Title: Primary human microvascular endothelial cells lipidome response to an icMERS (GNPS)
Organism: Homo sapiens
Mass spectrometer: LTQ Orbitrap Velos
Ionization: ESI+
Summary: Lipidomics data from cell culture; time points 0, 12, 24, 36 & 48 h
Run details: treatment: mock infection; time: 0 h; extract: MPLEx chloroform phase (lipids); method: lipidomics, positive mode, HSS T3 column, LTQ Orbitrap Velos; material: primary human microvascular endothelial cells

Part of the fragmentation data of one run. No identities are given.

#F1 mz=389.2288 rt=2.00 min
282.916 -> I=16.3,
291.044 -> I=20.1,
301.221 -> I=26.9,
328.954 -> I=23.6,
330.145 -> I=19.7,
344.254 -> I=42.0,
345.216 -> I=20.5,
353.243 -> I=15.7,
371.095 -> I=57.7,
372.154 -> I=100.0

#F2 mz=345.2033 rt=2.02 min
97.130 -> I=7.6,
113.148 -> I=11.0,
151.107 -> I=11.1,
256.729 -> I=5.6,
272.147 -> I=4.2,
283.120 -> I=19.4,
301.321 -> I=7.5,
311.286 -> I=6.1,
328.263 -> I=21.1,
329.191 -> I=100.0

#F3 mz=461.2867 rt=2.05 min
155.143 -> I=23.3,
289.237 -> I=26.6,
303.119 -> I=81.6,
341.125 -> I=21.3,
363.079 -> I=26.3,
401.166 -> I=22.0,
416.294 -> I=30.6,
426.250 -> I=35.2,
443.191 -> I=100.0,
444.249 -> I=48.8

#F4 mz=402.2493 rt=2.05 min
105.928 -> I=49.3,
113.060 -> I=44.6,
185.044 -> I=39.5,
275.189 -> I=43.3,
366.327 -> I=73.0,
383.326 -> I=93.7,
384.334 -> I=100.0

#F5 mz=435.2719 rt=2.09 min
99.115 -> I=15.4,
141.130 -> I=9.9,
142.957 -> I=9.4,
209.150 -> I=12.8,
234.185 -> I=9.4,
378.898 -> I=10.0,
391.355 -> I=47.8,
401.330 -> I=17.5,
417.970 -> I=33.5,
419.108 -> I=100.0

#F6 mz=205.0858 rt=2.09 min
135.119 -> I=15.7,
159.117 -> I=20.6,
162.929 -> I=16.3,
177.128 -> I=19.0,
178.960 -> I=24.8,
182.915 -> I=19.0,
187.924 -> I=24.0,
205.087 -> I=100.0

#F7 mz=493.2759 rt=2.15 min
363.136 -> I=50.6,
365.295 -> I=50.5,
395.111 -> I=45.8,
433.218 -> I=51.7,
435.212 -> I=41.8,
458.030 -> I=42.7,
460.136 -> I=31.3,
471.443 -> I=29.8,
474.746 -> I=100.0,
475.462 -> I=65.9

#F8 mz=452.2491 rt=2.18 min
105.074 -> I=27.9,
123.140 -> I=38.7,
241.164 -> I=22.5,
389.180 -> I=27.5,
393.206 -> I=19.5,
416.452 -> I=21.0,
417.216 -> I=33.2,
434.092 -> I=65.6,
435.122 -> I=100.0,
443.533 -> I=42.7

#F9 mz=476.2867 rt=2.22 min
123.114 -> I=11.9,
257.096 -> I=9.7,
346.240 -> I=21.9,
399.216 -> I=11.2,
413.291 -> I=20.2,
416.895 -> I=9.8,
423.299 -> I=8.9,
441.221 -> I=25.3,
458.367 -> I=36.6,
459.252 -> I=100.0

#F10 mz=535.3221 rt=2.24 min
281.153 -> I=46.4,
299.094 -> I=22.0,
402.974 -> I=33.1,
437.174 -> I=40.6,
459.166 -> I=24.7,
475.065 -> I=36.2,
503.169 -> I=20.7,
517.197 -> I=100.0,
517.993 -> I=41.9,
518.997 -> I=64.6

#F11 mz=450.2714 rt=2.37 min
97.070 -> I=16.6,
115.090 -> I=16.6,
153.022 -> I=18.0,
155.117 -> I=15.7,
157.072 -> I=40.1,
363.281 -> I=19.0,
390.277 -> I=17.1,
415.264 -> I=35.1,
432.237 -> I=40.1,
433.100 -> I=100.0

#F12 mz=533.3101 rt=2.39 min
153.077 -> I=40.1,
343.270 -> I=34.5,
413.109 -> I=36.3,
453.278 -> I=41.2,
475.271 -> I=34.4,
496.978 -> I=32.6,
498.314 -> I=33.3,
515.179 -> I=100.0,
516.340 -> I=90.8,
525.018 -> I=48.8

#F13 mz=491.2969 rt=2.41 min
115.019 -> I=14.4,
153.162 -> I=13.7,
403.081 -> I=23.9,
435.140 -> I=14.2,
440.328 -> I=15.9,
447.262 -> I=16.3,
456.284 -> I=26.2,
473.160 -> I=100.0,
474.311 -> I=51.2,
485.423 -> I=20.5

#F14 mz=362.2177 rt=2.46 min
97.116 -> I=29.1,
99.036 -> I=17.1,
111.124 -> I=10.7,
113.062 -> I=11.9,
157.074 -> I=19.3,
286.919 -> I=11.3,
302.322 -> I=11.1,
317.206 -> I=17.6,
344.062 -> I=18.5,
345.133 -> I=100.0

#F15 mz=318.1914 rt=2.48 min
113.075 -> I=15.2,
125.162 -> I=5.9,
127.163 -> I=7.8,
137.106 -> I=6.3,
141.173 -> I=5.8,
157.179 -> I=20.3,
169.136 -> I=6.2,
273.199 -> I=5.3,
283.233 -> I=12.6,
301.137 -> I=100.0

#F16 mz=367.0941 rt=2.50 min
269.171 -> I=4.0,
293.150 -> I=3.7,
307.178 -> I=3.7,
308.983 -> I=100.0,
310.263 -> I=3.1,
321.292 -> I=8.3,
331.305 -> I=9.9,
340.056 -> I=42.9,
349.203 -> I=33.5,
350.105 -> I=4.6

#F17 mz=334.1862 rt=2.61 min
97.060 -> I=61.9,
101.131 -> I=33.1,
109.056 -> I=31.7,
131.043 -> I=28.4,
157.133 -> I=27.7,
169.146 -> I=47.2,
171.157 -> I=38.5,
271.125 -> I=28.4,
316.219 -> I=29.5,
317.169 -> I=100.0

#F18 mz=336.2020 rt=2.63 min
111.128 -> I=11.2,
206.207 -> I=12.9,
215.093 -> I=8.5,
217.039 -> I=9.2,
222.151 -> I=16.0,
276.215 -> I=17.3,
291.347 -> I=12.9,
318.343 -> I=100.0,
319.362 -> I=44.0,
322.751 -> I=10.5

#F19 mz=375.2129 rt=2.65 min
137.116 -> I=7.5,
254.998 -> I=14.5,
270.258 -> I=13.2,
276.962 -> I=16.9,
294.085 -> I=11.3,
298.259 -> I=9.3,
312.039 -> I=7.5,
331.247 -> I=7.2,
357.133 -> I=100.0,
358.159 -> I=33.8

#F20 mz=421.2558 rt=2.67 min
155.064 -> I=12.1,
291.169 -> I=10.9,
359.236 -> I=10.8,
375.426 -> I=12.2,
376.347 -> I=18.7,
377.245 -> I=11.9,
403.290 -> I=100.0,
404.185 -> I=59.1,
412.139 -> I=39.9,
412.880 -> I=81.9

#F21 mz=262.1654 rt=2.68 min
106.087 -> I=44.6,
142.938 -> I=65.2,
149.060 -> I=87.1,
150.063 -> I=55.4,
164.921 -> I=100.0,
192.181 -> I=37.0,
234.112 -> I=40.3,
244.096 -> I=36.5,
244.119 -> I=89.5,
245.071 -> I=90.6

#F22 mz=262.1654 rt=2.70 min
123.135 -> I=4.8,
148.147 -> I=5.6,
185.118 -> I=4.7,
216.139 -> I=13.2,
217.154 -> I=7.9,
218.183 -> I=5.3,
226.234 -> I=7.7,
227.152 -> I=37.9,
244.193 -> I=47.7,
245.088 -> I=100.0

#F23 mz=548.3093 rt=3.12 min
123.128 -> I=11.3,
157.036 -> I=9.8,
169.136 -> I=9.9,
375.063 -> I=21.9,
418.231 -> I=19.4,
503.312 -> I=26.4,
513.273 -> I=40.9,
530.620 -> I=62.1,
531.356 -> I=100.0,
539.524 -> I=9.9

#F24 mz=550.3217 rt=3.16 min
123.089 -> I=22.0,
157.037 -> I=17.1,
420.323 -> I=44.7,
483.386 -> I=18.3,
497.291 -> I=14.2,
515.315 -> I=44.8,
531.698 -> I=31.4,
532.674 -> I=100.0,
533.369 -> I=76.7,
541.791 -> I=45.0

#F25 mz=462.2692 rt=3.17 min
99.032 -> I=10.3,
113.018 -> I=14.0,
123.054 -> I=13.8,
157.078 -> I=13.0,
332.166 -> I=14.5,
395.275 -> I=19.6,
399.216 -> I=10.6,
427.126 -> I=42.3,
445.236 -> I=100.0,
453.807 -> I=38.3

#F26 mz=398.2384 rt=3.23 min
160.080 -> I=14.1,
295.287 -> I=15.4,
329.106 -> I=21.2,
335.171 -> I=15.7,
353.329 -> I=59.5,
362.289 -> I=23.6,
363.167 -> I=82.6,
380.256 -> I=100.0,
381.176 -> I=92.5,
389.909 -> I=35.6

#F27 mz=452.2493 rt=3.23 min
97.076 -> I=16.5,
113.055 -> I=21.5,
115.127 -> I=10.9,
123.121 -> I=15.1,
407.281 -> I=18.4,
417.258 -> I=18.9,
433.466 -> I=20.2,
434.350 -> I=100.0,
435.373 -> I=71.7,
443.664 -> I=33.7

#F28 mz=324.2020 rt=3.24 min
95.085 -> I=48.4,
109.101 -> I=70.5,
113.060 -> I=45.2,
121.101 -> I=49.3,
124.085 -> I=46.8,
188.131 -> I=36.7,
232.018 -> I=43.0,
288.205 -> I=58.6,
306.216 -> I=89.3,
306.247 -> I=100.0

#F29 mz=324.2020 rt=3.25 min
278.202 -> I=9.0,
279.275 -> I=20.8,
282.306 -> I=4.6,
288.261 -> I=9.5,
289.267 -> I=15.9,
292.203 -> I=5.1,
305.259 -> I=12.1,
306.292 -> I=100.0,
307.305 -> I=17.2,
316.298 -> I=4.7

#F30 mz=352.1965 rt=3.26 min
97.051 -> I=18.0,
99.037 -> I=7.3,
101.020 -> I=14.7,
111.037 -> I=7.7,
113.032 -> I=37.5,
255.131 -> I=9.2,
289.018 -> I=35.4,
333.297 -> I=13.6,
334.250 -> I=100.0,
335.306 -> I=8.6
